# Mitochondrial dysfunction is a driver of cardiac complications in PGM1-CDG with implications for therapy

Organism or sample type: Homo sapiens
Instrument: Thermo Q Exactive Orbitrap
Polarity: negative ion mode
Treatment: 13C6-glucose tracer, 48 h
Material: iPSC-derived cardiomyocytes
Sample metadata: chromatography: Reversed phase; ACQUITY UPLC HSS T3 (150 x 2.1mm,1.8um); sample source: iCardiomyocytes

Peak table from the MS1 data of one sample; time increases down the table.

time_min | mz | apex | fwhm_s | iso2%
28.20 | 509.360 | 5.0e6 | 13 | -
28.20 | 268.228 | 1.6e6 | 11 | -
28.20 | 384.238 | 1.0e6 | 13 | -
28.21 | 328.248 | 9.0e6 | 13 | -
28.21 | 370.259 | 1.3e6 | 17 | -
28.21 | 398.254 | 7.9e5 | 18 | -
28.21 | 439.317 | 6.8e5 | 21 | -
28.21 | 567.439 | 6.1e5 | 11 | -
28.22 | 386.254 | 8.9e5 | 16 | -
28.23 | 405.260 | 5.4e5 | 12 | -
28.24 | 409.306 | 9.9e6 | 10 | 3
28.25 | 368.243 | 1.4e6 | 72 | -
28.25 | 282.215 | 8.4e5 | 7 | -
28.25 | 692.521 | 7.7e5 | 9 | -
28.25 | 417.275 | 5.3e5 | 31 | -
28.26 | 130.944 | 1.7e7 | 16 | -
28.26 | 325.249 | 7.0e6 | 11 | -
28.26 | 324.217 | 3.5e6 | 11 | -
28.26 | 265.228 | 2.7e6 | 12 | -
28.26 | 511.376 | 1.1e6 | 13 | -
28.26 | 372.238 | 8.4e5 | 20 | -
28.26 | 309.254 | 8.0e5 | 13 | -
28.26 | 400.270 | 5.0e5 | 41 | -
28.27 | 320.199 | 1.7e6 | 13 | 25
28.28 | 252.160 | 2.0e6 | 12 | -
28.28 | 328.223 | 1.6e6 | 15 | -
28.29 | 427.281 | 2.6e6 | 16 | -
28.29 | 347.233 | 5.8e5 | 15 | -
28.31 | 429.333 | 5.1e5 | 14 | -
28.32 | 337.285 | 4.3e6 | 10 | -
28.33 | 310.238 | 3.1e6 | 10 | -
28.33 | 220.134 | 1.6e6 | 12 | -
28.35 | 264.196 | 6.2e6 | 13 | -
28.35 | 294.207 | 1.1e6 | 14 | -
28.35 | 361.270 | 7.4e5 | 12 | -
28.35 | 287.233 | 5.8e5 | 10 | -
28.35 | 298.238 | 5.0e5 | 11 | -
28.36 | 358.259 | 4.6e6 | 14 | -
28.36 | 309.206 | 1.8e6 | 10 | -
28.36 | 313.078 | 1.3e6 | 9 | -
28.37 | 463.317 | 1.7e6 | 14 | -
28.38 | 285.207 | 2.3e6 | 10 | -
28.40 | 371.327 | 4.3e6 | 13 | -
28.42 | 332.222 | 1.4e6 | 13 | -
28.42 | 392.364 | 7.7e5 | 10 | -
28.42 | 452.385 | 6.9e5 | 10 | -
28.44 | 270.207 | 1.6e6 | 14 | -
28.45 | 169.017 | 1.2e6 | 320 | -
28.45 | 419.104 | 7.1e5 | 35 | -
28.46 | 314.233 | 4.3e6 | 10 | -
28.46 | 407.291 | 1.7e6 | 14 | -
28.46 | 254.212 | 9.3e5 | 10 | -
28.48 | 425.301 | 4.1e6 | 12 | -
28.49 | 351.264 | 1.5e7 | 12 | 2
28.49 | 222.150 | 1.2e6 | 14 | -
28.50 | 128.108 | 2.1e6 | 13 | -
28.50 | 269.212 | 1.5e6 | 10 | 17
28.51 | 453.369 | 9.5e6 | 14 | 4
28.51 | 393.348 | 5.2e6 | 16 | -
28.52 | 429.325 | 8.1e5 | 13 | -
28.52 | 387.241 | 5.5e5 | 17 | -
28.53 | 349.285 | 6.9e5 | 19 | -
28.54 | 467.313 | 5.8e5 | 24 | -
28.54 | 355.295 | 5.8e5 | 13 | -
28.54 | 257.212 | 6.0e5 | 11 | -
28.55 | 453.297 | 7.9e5 | 17 | -
28.55 | 355.267 | 4.8e5 | 21 | -
28.56 | 266.212 | 1.4e7 | 14 | -
28.56 | 312.217 | 2.2e6 | 16 | -
28.56 | 302.189 | 1.7e6 | 14 | 35
28.57 | 393.275 | 2.1e6 | 13 | -
28.57 | 533.432 | 7.5e5 | 12 | -
28.59 | 185.155 | 2.6e6 | 13 | -
28.59 | 423.286 | 1.5e6 | 12 | -
28.59 | 451.317 | 1.1e6 | 25 | -
28.59 | 195.139 | 5.2e5 | 10 | -
28.60 | 130.944 | 1.7e7 | 11 | -
28.60 | 267.215 | 2.7e6 | 13 | -
28.60 | 363.264 | 1.5e6 | 12 | -
28.60 | 362.196 | 9.0e5 | 12 | -
28.60 | 94.981 | 4.8e5 | 83 | -
28.62 | 322.238 | 9.1e5 | 22 | -
28.63 | 346.201 | 3.3e6 | 13 | -
28.63 | 233.154 | 3.2e6 | 12 | -
28.63 | 370.259 | 1.8e6 | 13 | -
28.63 | 382.259 | 9.8e5 | 16 | -
28.63 | 406.223 | 4.9e5 | 8 | -
28.65 | 369.275 | 4.3e6 | 14 | -
28.65 | 411.286 | 2.6e6 | 55 | -
28.65 | 309.254 | 9.8e5 | 13 | -
28.66 | 477.333 | 1.8e6 | 13 | -
28.67 | 350.233 | 1.4e6 | 16 | -
28.67 | 464.302 | 1.3e6 | 10 | -
28.68 | 342.227 | 1.1e7 | 13 | -
28.68 | 401.301 | 1.1e6 | 13 | -
28.70 | 302.233 | 1.0e6 | 14 | -
28.70 | 493.365 | 9.3e5 | 18 | -
28.72 | 234.186 | 2.0e6 | 11 | -
28.72 | 323.233 | 7.2e5 | 15 | -
28.73 | 295.238 | 9.0e5 | 12 | -
